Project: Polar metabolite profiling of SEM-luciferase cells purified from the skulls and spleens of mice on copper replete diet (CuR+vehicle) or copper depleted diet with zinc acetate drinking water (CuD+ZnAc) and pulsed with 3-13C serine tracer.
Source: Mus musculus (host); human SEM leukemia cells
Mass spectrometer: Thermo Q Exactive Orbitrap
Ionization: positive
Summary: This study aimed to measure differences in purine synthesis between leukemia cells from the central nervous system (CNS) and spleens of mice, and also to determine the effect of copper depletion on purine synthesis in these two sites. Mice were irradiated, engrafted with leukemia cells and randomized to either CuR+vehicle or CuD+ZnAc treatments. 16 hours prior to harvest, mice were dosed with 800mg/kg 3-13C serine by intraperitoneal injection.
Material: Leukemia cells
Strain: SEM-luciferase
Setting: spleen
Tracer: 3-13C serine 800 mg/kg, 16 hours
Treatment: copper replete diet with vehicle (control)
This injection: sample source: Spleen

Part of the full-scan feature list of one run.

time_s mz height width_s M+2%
460 441.137 9.4e6 16 -
460 709.039 9.2e6 25 -
460 124.999 8.9e6 5 -
460 102.054 8.9e6 17 -
460 719.024 4.5e6 23 -
460 501.023 3.0e6 23 -
460 497.030 2.9e6 25 -
460 442.102 2.8e6 19 -
460 258.133 2.5e6 11 -
460 118.079 2.2e6 14 -
460 442.034 2.0e6 24 -
460 258.068 2.0e6 8 -
460 397.624 1.3e6 11 -
461 156.076 4.8e7 16 -
461 165.087 1.2e7 18 -
461 389.160 9.9e6 11 -
461 362.067 5.9e6 24 -
461 74.060 5.0e6 15 -
461 133.073 3.7e6 11 -
461 125.075 3.0e6 13 -
461 523.165 2.1e6 9 -
461 393.030 2.1e6 25 -
461 495.032 1.7e6 18 -
461 71.073 1.6e6 14 -
461 395.026 1.5e6 15 -
461 517.185 1.3e6 15 -
462 258.102 2.8e9 16 1
462 184.072 1.6e7 15 -
462 262.095 5.4e6 16 -
462 110.071 5.3e6 15 -
462 102.127 5.0e6 17 -
462 391.034 2.1e6 24 -
462 86.096 1.8e6 14 -
462 361.071 1.8e6 17 -
462 261.597 1.8e6 15 -
462 721.021 1.6e6 25 -
463 336.074 8.1e6 24 -
463 98.984 2.9e6 8 -
465 258.117 2.1e7 15 -
465 258.125 4.4e6 11 -
465 257.992 4.0e6 15 -
466 104.107 9.0e7 6 -
466 515.179 2.5e7 11 -
466 316.149 7.8e6 11 -
466 270.140 2.3e6 10 -
466 432.118 1.5e6 9 -
468 230.091 4.8e6 23 -
468 612.137 2.2e6 11 -
469 90.055 8.1e7 10 -
469 280.082 1.7e7 16 -
469 284.097 4.8e6 14 -
469 296.055 1.6e6 19 -
470 94.062 1.5e6 16 -
471 666.098 3.1e6 14 -
473 104.107 1.9e8 7 -
473 444.354 1.7e6 21 -
474 90.055 8.2e7 11 -
474 130.049 4.6e6 11 -
476 355.052 9.7e6 23 -
479 104.107 3.8e8 6 -
479 356.055 1.4e6 19 -
481 139.122 7.9e6 217 -
481 370.033 5.0e6 9 4
481 131.053 4.4e6 5 -
482 348.054 7.5e7 13 4
482 90.055 3.2e7 10 -
483 84.044 9.7e6 6 -
484 104.107 4.4e8 16 -
484 105.110 3.1e7 45 -
484 136.061 4.5e6 25 -
484 169.058 3.0e6 9 -
484 215.068 1.6e6 8 -
487 148.003 7.6e6 11 -
487 147.069 3.1e6 8 -
487 108.011 2.8e6 6 -
487 458.075 2.2e6 17 -
489 664.082 2.8e7 15 -
489 123.055 8.5e6 22 -
489 398.011 5.4e6 14 12
489 789.099 2.8e6 11 16
489 914.118 2.0e6 9 -
489 708.098 1.3e6 15 -
490 501.036 1.4e7 10 19
490 101.071 6.4e6 10 -
490 626.046 6.2e6 10 26
490 523.014 3.8e6 13 22
490 773.045 2.3e6 13 29
490 751.063 2.1e6 8 37
490 273.010 2.0e6 14 -
491 126.021 3.1e8 17 5
491 251.030 4.6e7 13 8
491 376.032 8.4e6 11 13
491 167.048 6.2e6 10 -
491 147.070 3.5e6 9 -
491 147.081 3.1e6 22 -
491 552.049 2.8e6 10 -
491 582.557 2.7e6 9 -
491 127.021 2.5e6 15 -
491 520.050 1.9e6 9 -
491 518.059 1.5e6 8 -
492 127.025 6.6e6 17 -
492 143.048 2.6e6 17 -
492 449.025 1.3e6 17 -
493 126.026 1.9e6 11 -
493 126.017 1.3e6 11 -
494 147.076 5.0e8 23 1
494 130.049 2.8e8 24 1
494 148.079 3.1e7 22 -
494 84.044 1.9e7 10 -
494 128.017 1.3e7 10 -
494 171.076 9.9e6 25 -
494 144.982 2.0e6 29 -
497 148.073 3.9e6 23 -
497 130.045 1.9e6 23 -
497 131.047 1.3e6 13 -
498 130.053 1.9e6 22 -
502 473.090 6.9e6 14 4
503 104.110 2.3e6 18 -
503 141.018 2.1e6 23 -
505 333.072 1.2e8 56 4
505 361.040 3.3e6 19 -
505 368.063 2.6e6 17 -
505 217.079 1.8e6 11 -
505 378.064 1.5e6 17 -
506 177.039 1.2e7 23 -
506 194.065 2.3e6 23 -
507 104.107 3.4e8 18 -
507 116.034 3.1e6 6 -
507 177.086 2.6e6 24 -
507 375.022 2.5e6 18 12
507 383.020 2.1e6 10 -
508 133.060 5.1e7 9 1
508 87.055 3.9e6 9 -
509 134.044 7.3e6 8 -
509 102.127 3.4e6 15 -
509 88.039 2.9e6 8 -
509 346.004 1.7e6 13 -
510 104.110 2.2e6 18 -
510 326.094 2.0e6 9 -
510 416.045 1.8e6 18 -
510 290.077 1.3e6 10 -
511 293.088 2.7e7 14 2
511 132.076 3.8e6 13 -
511 74.096 2.8e6 17 -
513 148.052 3.6e6 14 -
514 76.039 3.1e6 5 -
514 252.102 1.9e6 7 -
515 355.052 4.3e6 18 -
515 224.073 1.4e6 11 -
515 507.044 1.3e6 11 -
516 491.070 2.7e6 17 -
516 126.102 1.6e6 13 -
517 148.060 1.2e9 14 1
517 149.063 6.9e7 14 1
517 84.044 4.8e7 15 -
517 102.055 4.4e7 14 -
517 315.068 1.6e7 14 17
517 154.074 4.2e6 14 -
517 130.044 1.7e6 11 -
518 647.112 1.7e6 13 24
518 440.056 1.7e6 13 -
518 130.045 1.3e6 8 -
519 315.055 3.7e7 14 14
519 462.094 2.1e7 11 13
519 148.054 8.3e6 9 -
519 106.049 6.0e6 6 -
519 337.035 2.6e6 11 -
519 131.033 2.4e6 15 -
519 484.073 1.3e6 10 -
521 76.039 7.6e6 10 -
521 478.069 2.6e6 11 -
521 184.063 2.5e6 7 -
521 118.061 1.5e6 14 -
521 331.031 1.5e6 14 -
522 131.053 9.7e6 7 -
522 148.067 6.1e6 9 -
522 74.096 3.9e6 8 -
522 126.102 2.0e6 18 -
523 498.103 8.0e6 10 17
523 516.119 1.8e6 15 -
524 206.053 1.1e7 17 -
524 139.122 7.6e6 22 -
524 530.089 3.4e6 10 23
524 185.070 2.0e6 18 -
525 367.120 1.8e7 11 -
525 238.040 6.9e6 14 -
525 399.107 5.9e6 11 -
525 387.120 3.3e6 16 -
525 537.008 1.9e6 39 -
525 167.154 1.8e6 426 -
525 548.108 1.3e6 14 -
526 184.073 5.8e8 19 1
526 216.060 5.9e7 14 -
526 105.110 1.1e7 11 -
526 106.049 9.6e6 11 -
526 198.052 4.4e6 13 -
526 421.089 1.7e6 11 -
527 431.094 3.3e6 10 -
527 124.999 2.6e6 17 -
529 88.039 6.3e6 6 -
529 262.043 4.8e6 48 -
530 184.065 3.1e6 14 -
533 176.102 1.2e8 16 -
533 159.076 9.8e7 16 -
533 134.044 6.0e7 13 1
533 162.075 1.9e7 15 -
533 399.122 1.8e7 18 6
533 88.039 1.0e7 9 -
533 113.070 6.4e6 16 -
533 144.065 6.4e6 14 -
533 720.092 4.1e6 11 13
533 74.096 4.0e6 11 -
533 116.034 3.4e6 11 -
533 198.084 2.3e6 17 -
533 74.023 2.0e6 13 -
533 139.055 1.5e6 10 -
534 102.055 9.7e6 18 -
534 116.070 3.3e6 21 -
534 710.084 1.4e6 15 -
534 114.054 1.3e6 18 -
535 298.085 4.0e6 32 6
537 84.044 6.9e6 15 -
537 115.086 1.6e6 15 -
538 688.102 1.1e7 16 12
538 76.039 1.5e6 10 -
539 505.039 2.8e8 16 7
539 508.039 1.4e7 16 8
540 527.018 1.2e7 18 9
541 306.064 3.0e6 16 -
541 505.078 1.7e6 16 -
541 100.112 1.7e6 53 -
541 419.059 1.6e6 17 -
541 345.993 1.4e6 17 -
541 505.070 1.4e6 15 -
543 98.984 5.5e6 7 -
545 104.107 7.4e7 14 -
546 173.020 1.8e7 14 2
546 354.995 1.5e7 13 56
546 358.990 5.0e6 14 -
546 140.010 3.4e6 13 -
546 195.002 3.2e6 14 -
546 448.022 1.4e6 15 -
546 526.992 1.3e6 9 -
546 336.126 1.3e6 13 -
547 98.984 6.0e6 8 -
549 100.112 1.5e6 51 -
550 118.086 1.3e7 32 -
550 130.159 5.8e6 36 -
552 315.068 1.5e7 17 -
552 431.047 5.2e6 13 -
552 308.052 1.9e6 13 -
552 444.354 1.9e6 193 -
553 489.085 7.9e6 11 3
554 112.050 1.6e6 15 -
555 74.096 5.5e6 8 -
556 136.061 3.4e6 5 -
557 325.029 9.1e6 14 -
557 176.055 5.5e6 23 -
557 245.107 3.0e6 18 -
557 175.071 2.2e6 22 -
557 160.060 1.5e6 20 -
558 293.088 4.4e7 18 2
560 118.086 1.2e7 20 -
561 428.011 7.1e7 14 5
561 74.096 5.1e6 15 -
561 212.041 5.0e6 13 -
561 648.428 3.2e6 71 -
561 491.003 2.0e6 18 -
561 855.037 1.4e6 10 22
562 449.993 4.8e6 14 5
562 256.088 3.0e6 26 -
562 235.088 1.7e6 25 -
563 166.070 3.5e6 18 34
563 641.999 2.8e6 14 19
564 204.085 1.3e7 10 -
564 138.054 6.1e6 11 -
564 136.061 4.7e6 11 -
564 630.037 4.4e6 13 6
564 404.987 2.9e6 13 -
564 144.065 2.6e6 15 -
564 192.049 2.5e6 14 -
564 210.059 2.2e6 15 -
564 422.013 1.9e6 13 -
564 131.117 1.8e6 30 -
564 360.097 1.5e6 16 -
565 608.054 3.8e7 13 6
565 348.054 8.0e6 14 -
565 647.424 7.4e6 37 -
565 186.075 5.8e6 10 -
565 130.158 5.5e6 10 -
565 625.081 3.2e6 14 -
565 239.027 1.8e6 10 -
566 104.107 9.1e7 13 -
568 615.121 2.0e6 11 -
568 324.045 1.3e6 11 -
568 402.066 1.3e6 8 -
569 137.045 6.5e6 5 -
570 749.076 7.1e6 9 7
570 569.022 5.5e6 10 8
571 231.093 3.2e6 17 -
572 104.107 9.9e7 3 -
572 710.041 1.6e6 11 11
572 165.087 1.5e6 21 -
573 890.099 2.1e6 9 -
577 137.045 1.7e7 8 2
577 130.158 5.4e6 13 -
577 205.033 1.5e6 30 -
578 142.026 1.7e8 18 1
578 283.036 1.2e8 15 2
578 424.042 4.2e7 11 3
578 349.038 3.1e7 17 4
578 490.044 2.9e7 13 6
578 631.058 1.0e7 10 10
578 305.016 8.1e6 20 2
578 143.029 5.9e6 18 -
578 277.130 3.2e6 11 -
578 847.092 1.8e6 9 -
579 104.107 1.3e8 17 -
579 118.086 1.3e7 11 -
579 565.050 1.3e7 11 4
579 164.008 9.1e6 30 -
579 706.069 4.9e6 10 5
579 130.049 4.6e6 13 -
579 446.021 3.0e6 16 -
579 772.080 2.7e6 10 10
579 371.017 1.8e6 20 -
586 74.096 5.3e6 23 -
587 104.107 1.3e8 11 -
591 293.088 5.0e6 28 -
595 102.127 6.7e6 170 -
595 263.116 3.3e6 13 -
596 335.060 1.8e6 13 -
601 338.062 3.8e6 15 -
602 74.096 5.4e6 5 -
602 263.080 1.5e6 31 -
607 223.072 3.9e6 15 -
610 447.042 1.9e7 13 3
610 324.045 1.0e7 14 2
610 588.053 1.9e6 12 -
610 112.050 1.9e6 13 -
610 346.025 1.6e6 14 -
627 74.096 5.8e6 27 -
627 88.112 4.0e6 127 -
627 589.010 2.2e6 10 -
629 584.055 1.3e7 13 5
630 404.987 1.9e7 18 3
632 291.120 1.3e6 13 -
637 164.066 2.5e6 17 14
637 737.961 2.5e6 16 -
637 670.956 1.3e6 16 24
638 507.970 8.4e7 14 6
638 529.938 4.6e7 14 15
638 570.965 2.9e7 14 17
638 588.975 9.8e6 14 16
638 422.013 8.7e6 21 3
638 428.011 7.8e6 20 5
638 364.049 5.5e6 14 4
638 348.054 5.1e6 23 3
638 627.915 4.0e6 16 18
638 551.920 3.3e6 17 16
638 546.965 2.1e6 14 15
638 123.040 2.0e6 17 -
639 136.061 5.4e6 14 -
644 177.050 3.0e6 12 -
644 134.044 2.4e6 13 -
645 104.107 6.4e7 5 -
655 277.094 3.2e6 12 -
662 74.096 7.1e6 31 -
663 242.636 1.6e6 17 -
666 404.003 5.5e6 15 3
678 746.065 1.8e6 14 12
681 123.040 2.3e6 16 13
681 195.024 1.3e6 12 14
683 164.066 2.6e6 17 15
688 203.148 9.6e6 20 -
689 74.096 7.0e6 21 -
690 613.125 6.6e6 12 10
692 428.059 2.4e6 17 4
698 249.066 1.4e6 13 -
699 74.096 7.1e6 9 -
699 709.902 2.0e6 43 -
704 74.096 6.3e6 20 -
704 710.045 1.9e6 42 -
704 709.758 1.3e6 43 -
705 444.006 6.9e6 15 5
705 297.045 3.7e6 14 14
705 256.024 2.0e6 14 13
705 710.188 1.4e6 42 -
705 315.055 1.3e6 14 16
710 484.946 1.6e7 14 3
710 501.972 1.2e7 14 3
710 547.937 1.1e7 15 15
710 506.911 9.6e6 15 14
710 523.938 4.0e6 15 10
710 524.922 1.5e6 15 17
710 565.948 1.4e6 15 19
713 215.014 1.2e6 25 -
714 365.030 3.4e6 12 5
715 361.023 1.9e6 16 -
729 546.954 1.6e6 14 14
